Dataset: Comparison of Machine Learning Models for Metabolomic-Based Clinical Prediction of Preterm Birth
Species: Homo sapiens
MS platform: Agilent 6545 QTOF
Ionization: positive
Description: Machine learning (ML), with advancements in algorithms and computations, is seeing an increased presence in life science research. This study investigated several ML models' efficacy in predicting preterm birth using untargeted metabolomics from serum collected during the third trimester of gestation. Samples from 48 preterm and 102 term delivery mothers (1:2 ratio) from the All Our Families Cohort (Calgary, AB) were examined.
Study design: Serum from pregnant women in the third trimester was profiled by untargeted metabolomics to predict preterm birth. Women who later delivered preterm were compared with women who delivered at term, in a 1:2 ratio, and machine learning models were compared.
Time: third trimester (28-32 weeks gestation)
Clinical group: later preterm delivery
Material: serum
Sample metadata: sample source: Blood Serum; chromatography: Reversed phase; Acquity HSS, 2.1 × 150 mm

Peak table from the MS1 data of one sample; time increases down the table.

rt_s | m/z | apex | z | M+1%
214 | 261.064 | 1.3e3 | - | -
214 | 299.079 | 1.1e3 | - | -
214 | 126.039 | 6.9e2 | - | -
214 | 379.133 | 6.2e2 | - | -
214 | 237.003 | 4.7e2 | - | -
214 | 203.000 | 4.0e2 | - | -
215 | 187.097 | 1.7e3 | - | -
215 | 617.314 | 1.0e3 | - | -
215 | 582.297 | 7.8e2 | - | -
215 | 193.045 | 6.6e2 | - | -
215 | 335.157 | 4.6e2 | - | -
215 | 148.112 | 4.3e2 | - | -
215 | 285.121 | 4.2e2 | - | -
215 | 97.991 | 3.4e2 | - | -
215 | 209.128 | 1.7e3 | - | -
215 | 410.227 | 1.0e3 | - | -
215 | 448.240 | 9.5e2 | - | -
215 | 106.027 | 5.3e2 | - | -
215 | 546.296 | 4.4e2 | - | -
215 | 195.149 | 4.4e2 | - | -
215 | 243.063 | 4.3e2 | - | -
215 | 223.144 | 4.1e2 | - | -
215 | 543.282 | 1.1e3 | - | -
215 | 268.115 | 5.5e2 | - | -
216 | 184.169 | 1.7e3 | - | -
216 | 168.100 | 9.6e2 | - | -
216 | 128.106 | 5.5e2 | - | -
216 | 419.232 | 4.9e2 | - | -
216 | 345.152 | 3.6e2 | - | -
216 | 103.089 | 3.4e2 | - | -
216 | 211.058 | 4.5e2 | - | -
216 | 479.254 | 3.7e2 | - | -
217 | 132.102 | 1.8e3 | - | -
217 | 225.073 | 1.7e3 | - | -
217 | 199.058 | 1.0e3 | - | -
217 | 158.118 | 7.8e2 | - | -
217 | 200.128 | 5.4e2 | - | -
217 | 271.165 | 4.6e2 | - | -
217 | 221.078 | 1.6e3 | - | -
217 | 180.100 | 1.3e3 | - | -
217 | 182.082 | 9.7e2 | - | -
217 | 194.079 | 4.1e2 | - | -
217 | 224.591 | 3.5e2 | - | -
217 | 216.054 | 4.2e2 | - | -
218 | 478.251 | 1.8e3 | - | -
218 | 259.151 | 9.0e2 | - | -
218 | 374.203 | 5.0e2 | - | -
218 | 515.282 | 4.3e2 | - | -
219 | 275.136 | 1.4e3 | - | -
219 | 189.123 | 1.2e3 | - | -
219 | 437.225 | 7.5e2 | - | -
219 | 120.980 | 4.5e2 | - | -
219 | 556.308 | 3.5e2 | - | -
219 | 175.084 | 4.3e2 | - | -
219 | 185.105 | 3.6e2 | - | -
219 | 222.075 | 3.6e2 | - | -
219 | 215.089 | 1.4e3 | - | -
219 | 161.058 | 4.2e2 | - | -
219 | 190.084 | 4.0e2 | - | -
220 | 245.099 | 1.4e3 | - | -
220 | 413.215 | 1.6e3 | 1 | 26
220 | 171.099 | 1.4e3 | - | -
220 | 249.157 | 1.3e3 | - | -
220 | 97.036 | 1.2e3 | - | -
220 | 198.044 | 1.1e3 | - | -
220 | 227.175 | 8.8e2 | - | -
220 | 106.041 | 7.0e2 | - | -
220 | 117.549 | 1.1e3 | - | -
220 | 100.998 | 3.9e2 | - | -
221 | 253.105 | 4.9e2 | - | -
221 | 107.966 | 3.5e2 | - | -
221 | 213.073 | 6.4e2 | - | -
221 | 172.097 | 5.8e2 | - | -
222 | 344.157 | 1.9e3 | - | -
222 | 265.114 | 4.9e2 | - | -
222 | 531.313 | 4.8e2 | - | -
222 | 529.292 | 3.9e2 | - | -
222 | 253.155 | 3.8e2 | - | -
222 | 303.140 | 1.9e3 | - | -
222 | 272.185 | 7.2e2 | - | -
222 | 158.096 | 5.1e2 | - | -
222 | 184.097 | 8.5e2 | - | -
222 | 283.173 | 7.3e2 | - | -
222 | 90.976 | 4.5e2 | - | -
222 | 265.191 | 4.2e2 | - | -
223 | 131.001 | 4.4e2 | - | -
223 | 294.167 | 3.6e2 | - | -
223 | 238.105 | 9.5e2 | - | -
223 | 217.098 | 9.3e2 | - | -
223 | 161.063 | 5.6e2 | - | -
223 | 112.075 | 4.3e2 | - | -
223 | 263.136 | 4.2e2 | - | -
223 | 130.030 | 9.0e2 | - | -
223 | 300.201 | 8.2e2 | - | -
223 | 203.066 | 4.1e2 | - | -
224 | 163.073 | 2.2e3 | - | -
224 | 122.045 | 1.5e3 | - | -
224 | 136.047 | 9.8e2 | - | -
224 | 142.054 | 6.7e2 | - | -
224 | 102.032 | 6.2e2 | - | -
224 | 230.107 | 4.4e2 | - | -
224 | 127.041 | 4.3e2 | - | -
224 | 206.087 | 4.1e2 | - | -
224 | 114.055 | 3.7e2 | - | -
224 | 82.014 | 3.4e2 | - | -
224 | 110.536 | 2.0e3 | - | -
224 | 102.091 | 1.9e3 | - | -
224 | 90.023 | 1.0e3 | - | -
224 | 160.064 | 7.7e2 | - | -
224 | 99.028 | 7.4e2 | - | -
224 | 297.093 | 7.0e2 | - | -
224 | 180.578 | 5.9e2 | - | -
224 | 242.033 | 4.3e2 | - | -
224 | 241.015 | 3.8e2 | - | -
224 | 335.157 | 9.4e2 | - | -
224 | 156.138 | 5.4e2 | - | -
224 | 99.080 | 4.0e2 | - | -
225 | 69.515 | 4.9e2 | - | -
225 | 273.129 | 4.1e2 | - | -
225 | 291.132 | 4.3e2 | - | -
225 | 653.361 | 6.0e2 | - | -
226 | 365.177 | 6.2e2 | - | -
226 | 249.157 | 5.1e2 | - | -
226 | 159.112 | 1.5e3 | - | -
226 | 207.063 | 7.9e2 | - | -
226 | 330.178 | 1.9e3 | 1 | 18
226 | 239.139 | 1.6e3 | - | -
226 | 352.221 | 6.8e2 | - | -
226 | 277.095 | 6.6e2 | - | -
226 | 499.252 | 5.7e2 | - | -
227 | 319.135 | 1.6e3 | - | -
227 | 245.099 | 1.4e3 | - | -
227 | 140.107 | 1.2e3 | - | -
227 | 154.085 | 6.7e2 | - | -
227 | 211.144 | 4.8e2 | - | -
227 | 239.045 | 3.4e2 | - | -
227 | 185.079 | 1.5e3 | - | -
227 | 74.975 | 4.1e2 | - | -
227 | 155.106 | 3.6e2 | - | -
228 | 237.110 | 3.8e2 | - | -
228 | 91.006 | 3.5e2 | - | -
228 | 193.084 | 9.6e2 | - | -
228 | 168.101 | 7.3e2 | - | -
229 | 388.183 | 9.0e2 | - | -
229 | 125.107 | 8.1e2 | - | -
229 | 546.296 | 6.0e2 | - | -
229 | 236.089 | 5.2e2 | - | -
229 | 432.209 | 4.7e2 | - | -
229 | 195.062 | 4.5e2 | - | -
229 | 617.314 | 4.4e2 | - | -
229 | 171.113 | 1.6e3 | - | -
229 | 283.114 | 6.7e2 | - | -
229 | 123.091 | 5.8e2 | - | -
229 | 379.183 | 5.3e2 | - | -
229 | 156.102 | 4.8e2 | - | -
229 | 556.309 | 4.3e2 | - | -
229 | 63.003 | 3.5e2 | - | -
229 | 144.102 | 9.7e2 | - | -
229 | 464.236 | 5.9e2 | 2 | 45
229 | 197.128 | 5.0e2 | - | -
229 | 139.076 | 3.4e2 | - | -
230 | 102.091 | 1.5e3 | - | -
230 | 315.147 | 8.9e2 | 3 | 56
230 | 174.057 | 7.9e2 | - | -
230 | 295.128 | 5.2e2 | - | -
230 | 107.966 | 3.4e2 | - | -
230 | 70.513 | 3.9e2 | - | -
230 | 182.035 | 1.5e3 | - | -
230 | 160.052 | 1.2e3 | - | -
230 | 158.154 | 1.0e3 | - | -
230 | 269.099 | 5.7e2 | - | -
230 | 177.051 | 4.8e2 | - | -
231 | 197.078 | 1.5e3 | - | -
231 | 361.173 | 9.7e2 | - | -
231 | 291.131 | 6.6e2 | - | -
231 | 240.121 | 6.2e2 | - | -
231 | 287.136 | 4.7e2 | - | -
231 | 184.032 | 4.4e2 | - | -
231 | 162.050 | 4.2e2 | - | -
231 | 111.080 | 3.4e2 | - | -
231 | 483.256 | 1.6e3 | 1 | 26
231 | 169.133 | 1.3e3 | - | -
231 | 188.070 | 1.3e3 | - | -
231 | 360.188 | 4.0e2 | - | -
231 | 728.382 | 3.5e2 | - | -
231 | 490.250 | 4.2e2 | - | -
232 | 226.108 | 5.3e2 | - | -
232 | 516.284 | 4.0e2 | - | -
232 | 89.940 | 3.4e2 | - | -
232 | 295.078 | 6.2e2 | - | -
232 | 505.301 | 1.1e3 | - | -
232 | 215.089 | 8.2e2 | - | -
232 | 524.282 | 5.0e2 | - | -
233 | 171.100 | 3.7e2 | - | -
233 | 195.099 | 2.1e3 | - | -
233 | 299.145 | 1.2e3 | - | -
233 | 125.986 | 5.9e2 | - | -
233 | 123.116 | 4.5e2 | - | -
233 | 224.163 | 8.8e2 | - | -
234 | 193.047 | 1.7e3 | - | -
234 | 63.003 | 3.4e2 | - | -
234 | 250.084 | 1.6e3 | - | -
234 | 138.091 | 9.5e2 | - | -
234 | 171.065 | 7.1e2 | - | -
234 | 104.536 | 4.6e2 | - | -
234 | 194.079 | 4.0e2 | - | -
235 | 258.206 | 3.7e2 | - | -
235 | 208.095 | 1.2e3 | - | -
235 | 330.178 | 1.2e3 | - | -
235 | 179.127 | 5.4e2 | - | -
236 | 125.107 | 6.8e2 | - | -
236 | 352.221 | 3.6e2 | - | -
236 | 171.113 | 2.3e3 | - | -
236 | 246.170 | 1.6e3 | - | -
236 | 289.125 | 9.7e2 | - | -
236 | 338.192 | 7.5e2 | - | -
236 | 144.102 | 1.3e3 | - | -
236 | 478.251 | 9.1e2 | - | -
236 | 225.159 | 8.0e2 | - | -
236 | 125.541 | 6.8e2 | - | -
236 | 128.070 | 5.6e2 | - | -
236 | 521.295 | 5.5e2 | - | -
236 | 213.073 | 4.6e2 | - | -
236 | 280.122 | 4.3e2 | - | -
236 | 323.112 | 3.9e2 | - | -
236 | 281.133 | 3.6e2 | - | -
236 | 214.112 | 3.4e2 | - | -
237 | 214.007 | 2.3e3 | - | -
237 | 194.117 | 2.0e3 | - | -
237 | 445.230 | 1.9e3 | 1 | 29
237 | 245.126 | 1.7e3 | - | -
237 | 147.042 | 1.0e3 | - | -
237 | 301.126 | 3.6e2 | - | -
237 | 247.078 | 3.5e2 | - | -
237 | 490.251 | 3.4e2 | - | -
237 | 344.227 | 1.8e3 | - | -
237 | 122.096 | 1.7e3 | - | -
237 | 176.068 | 1.6e3 | - | -
237 | 178.083 | 1.1e3 | - | -
237 | 256.115 | 6.1e2 | - | -
237 | 409.203 | 5.7e2 | - | -
237 | 327.200 | 5.4e2 | - | -
237 | 146.056 | 5.4e2 | - | -
237 | 255.170 | 1.5e3 | - | -
237 | 123.080 | 8.1e2 | - | -
237 | 303.131 | 7.0e2 | - | -
237 | 488.271 | 4.8e2 | - | -
237 | 398.204 | 4.3e2 | - | -
238 | 345.177 | 1.4e3 | - | -
238 | 170.081 | 7.9e2 | - | -
238 | 124.076 | 6.2e2 | - | -
238 | 263.074 | 5.8e2 | - | -
238 | 203.029 | 4.7e2 | - | -
238 | 202.048 | 6.0e2 | - | -
238 | 131.001 | 4.9e2 | - | -
238 | 269.185 | 4.6e2 | - | -
238 | 154.086 | 4.5e2 | - | -
239 | 499.251 | 8.6e2 | - | -
239 | 405.217 | 4.8e2 | - | -
239 | 471.256 | 3.4e2 | - | -
239 | 183.101 | 1.0e3 | - | -
239 | 589.319 | 1.5e3 | 1 | 35
239 | 183.063 | 1.1e3 | - | -
239 | 765.421 | 3.7e2 | - | -
240 | 764.429 | 6.3e2 | - | -
240 | 501.267 | 4.2e2 | - | -
240 | 448.240 | 3.5e2 | - | -
240 | 189.013 | 1.1e3 | - | -
240 | 158.048 | 9.2e2 | - | -
240 | 654.346 | 8.6e2 | - | -
240 | 839.449 | 4.2e2 | - | -
240 | 427.230 | 3.7e2 | - | -
240 | 63.003 | 3.5e2 | - | -
240 | 388.219 | 1.7e3 | 1 | 21
240 | 386.204 | 1.6e3 | - | -
240 | 199.058 | 4.9e2 | - | -
240 | 240.076 | 3.8e2 | - | -
240 | 601.318 | 3.7e2 | - | -
241 | 151.073 | 1.3e3 | - | -
241 | 113.096 | 5.7e2 | - | -
241 | 418.230 | 4.4e2 | - | -
241 | 444.245 | 3.7e2 | - | -
241 | 305.149 | 5.1e2 | - | -
241 | 307.162 | 4.7e2 | - | -
241 | 255.120 | 1.5e3 | - | -
241 | 179.068 | 1.2e3 | - | -
241 | 559.308 | 8.7e2 | 1 | 39
241 | 363.161 | 8.4e2 | - | -
241 | 612.334 | 4.6e2 | - | -
241 | 90.976 | 3.8e2 | - | -
241 | 557.293 | 3.5e2 | - | -
242 | 390.247 | 1.3e3 | 1 | 24
242 | 192.100 | 8.1e2 | - | -
242 | 728.381 | 6.2e2 | - | -
242 | 301.151 | 6.1e2 | - | -
242 | 204.099 | 5.3e2 | - | -
242 | 176.105 | 5.0e2 | - | -
242 | 82.021 | 3.5e2 | - | -
242 | 182.117 | 3.5e2 | - | -
242 | 700.387 | 1.4e3 | 1 | 33
242 | 257.099 | 4.8e2 | - | -
242 | 212.098 | 4.8e2 | - | -
242 | 232.123 | 3.9e2 | - | -
243 | 167.067 | 9.7e2 | - | -
243 | 196.058 | 9.0e2 | - | -
243 | 667.376 | 5.3e2 | - | -
243 | 251.088 | 5.1e2 | - | -
243 | 317.154 | 5.0e2 | - | -
243 | 595.328 | 4.2e2 | - | -
243 | 283.114 | 3.8e2 | - | -
243 | 657.364 | 9.8e2 | - | -
243 | 190.084 | 7.3e2 | - | -
243 | 213.073 | 5.8e2 | - | -
243 | 202.084 | 5.3e2 | - | -
244 | 463.290 | 6.5e2 | - | -
244 | 152.107 | 5.6e2 | - | -
244 | 308.688 | 4.8e2 | - | -
244 | 294.167 | 4.2e2 | - | -
244 | 224.163 | 4.6e2 | - | -
244 | 525.283 | 4.2e2 | - | -
244 | 74.975 | 4.0e2 | - | -
244 | 155.107 | 3.6e2 | - | -
244 | 264.157 | 3.5e2 | - | -
245 | 100.075 | 1.3e3 | - | -
245 | 300.149 | 8.0e2 | - | -
245 | 169.085 | 4.6e2 | - | -
245 | 63.003 | 3.6e2 | - | -
245 | 260.185 | 5.6e2 | - | -
245 | 524.283 | 9.3e2 | - | -
245 | 97.065 | 4.5e2 | - | -
245 | 293.185 | 4.3e2 | - | -
245 | 211.057 | 4.0e2 | - | -
246 | 243.120 | 1.9e3 | - | -
246 | 616.368 | 8.0e2 | 1 | 36
246 | 202.596 | 3.7e2 | - | -
246 | 209.078 | 2.3e3 | - | -
246 | 275.080 | 1.4e3 | - | -
246 | 594.324 | 1.1e3 | - | -
246 | 191.128 | 6.1e2 | - | -
246 | 414.199 | 3.9e2 | - | -
246 | 441.246 | 9.8e2 | - | -
246 | 115.041 | 8.3e2 | - | -
246 | 632.363 | 4.7e2 | - | -
246 | 189.014 | 3.6e2 | - | -
246 | 336.666 | 3.5e2 | - | -
247 | 640.360 | 1.1e3 | - | -
247 | 317.206 | 6.9e2 | - | -
247 | 289.125 | 6.3e2 | - | -
247 | 335.658 | 4.7e2 | - | -
247 | 259.114 | 9.6e2 | - | -
247 | 316.686 | 3.4e2 | - | -
247 | 542.300 | 1.0e3 | - | -
247 | 255.084 | 1.0e3 | - | -
247 | 199.094 | 5.6e2 | - | -
247 | 116.106 | 4.9e2 | - | -
247 | 56.964 | 3.9e2 | - | -
247 | 215.090 | 3.6e2 | - | -
248 | 289.152 | 7.9e2 | - | -
248 | 398.204 | 5.9e2 | - | -
248 | 264.125 | 9.8e2 | - | -
248 | 172.103 | 7.3e2 | - | -
248 | 123.080 | 4.1e2 | - | -
248 | 117.091 | 4.0e2 | - | -
248 | 472.241 | 4.9e2 | - | -
248 | 453.229 | 4.6e2 | - | -
249 | 295.078 | 4.9e2 | - | -
249 | 251.124 | 4.8e2 | - | -
249 | 163.073 | 1.5e3 | - | -
249 | 371.226 | 4.9e2 | - | -
249 | 307.162 | 4.4e2 | - | -
249 | 205.089 | 3.7e2 | - | -
249 | 241.104 | 2.1e3 | 1 | 14
249 | 271.115 | 8.6e2 | - | -
249 | 201.110 | 7.8e2 | - | -
249 | 141.091 | 5.6e2 | - | -
249 | 499.251 | 3.9e2 | - | -
250 | 509.272 | 6.0e2 | - | -
250 | 126.091 | 3.8e2 | - | -
250 | 190.084 | 3.7e2 | - | -
250 | 112.533 | 3.7e2 | - | -
250 | 221.128 | 7.8e2 | - | -
250 | 189.050 | 5.4e2 | - | -
250 | 152.036 | 3.9e2 | - | -
250 | 404.194 | 3.8e2 | - | -
251 | 253.154 | 6.8e2 | - | -
251 | 753.449 | 6.2e2 | - | -
251 | 202.596 | 5.8e2 | - | -
251 | 322.211 | 3.9e2 | - | -
251 | 446.225 | 3.9e2 | - | -
251 | 213.073 | 1.3e3 | - | -
251 | 200.164 | 1.2e3 | - | -
251 | 601.318 | 3.7e2 | - | -
251 | 95.049 | 3.5e2 | - | -
251 | 626.350 | 1.7e3 | 1 | 30
251 | 253.105 | 1.5e3 | - | -
251 | 105.033 | 9.5e2 | - | -
251 | 165.053 | 4.2e2 | - | -
252 | 160.133 | 1.3e3 | - | -
252 | 180.066 | 7.9e2 | - | -
252 | 275.137 | 6.7e2 | - | -
